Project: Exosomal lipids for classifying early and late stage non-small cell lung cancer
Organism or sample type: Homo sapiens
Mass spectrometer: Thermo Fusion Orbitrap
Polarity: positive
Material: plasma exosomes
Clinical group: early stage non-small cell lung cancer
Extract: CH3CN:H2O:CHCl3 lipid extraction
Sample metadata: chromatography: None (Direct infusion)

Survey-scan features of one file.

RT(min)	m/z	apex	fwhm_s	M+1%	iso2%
5.54	1214.405	1.0e5	43	-	-
5.54	333.204	9.3e4	118	-	-
5.54	1214.144	6.6e4	32	-	-
5.54	550.218	6.6e4	124	-	-
5.54	689.546	5.8e4	59	-	-
5.63	235.169	1.5e6	145	-	-
5.63	680.633	4.9e5	70	51	-
5.63	161.096	4.6e5	135	-	-
5.63	569.454	2.1e5	65	46	-
5.63	197.117	1.5e5	86	-	-
5.63	217.159	1.2e5	280	-	-
5.63	163.112	1.0e5	102	-	-
5.63	689.554	8.7e4	65	-	-
5.63	201.089	7.7e4	38	-	-
5.63	1586.136	6.0e4	38	-	-
5.63	254.211	5.8e4	81	-	-
5.63	853.726	5.7e4	59	-	-
5.63	199.133	5.0e4	70	-	-
5.63	882.760	4.6e4	54	-	-
5.63	310.201	4.1e4	27	-	-
5.72	251.164	5.3e5	75	-	-
5.72	269.175	4.0e5	75	20	-
5.72	286.201	3.3e5	81	17	-
5.72	259.167	3.2e5	75	15	-
5.72	223.169	2.5e5	70	-	-
5.72	267.159	1.8e5	91	-	-
5.72	647.574	1.6e5	65	57	-
5.72	696.577	1.4e5	65	-	-
5.72	167.107	1.4e5	86	-	-
5.72	211.096	1.3e5	75	-	-
5.72	275.141	1.3e5	70	-	-
5.72	669.558	9.2e4	54	-	-
5.72	1214.241	9.2e4	32	-	-
5.72	1214.181	8.3e4	22	-	-
5.72	268.191	7.9e4	91	-	-
5.72	307.152	7.0e4	59	-	-
5.72	193.159	6.0e4	70	-	-
5.72	752.607	5.1e4	70	-	-
5.72	530.470	4.6e4	113	-	-
5.72	377.301	4.3e4	54	-	-
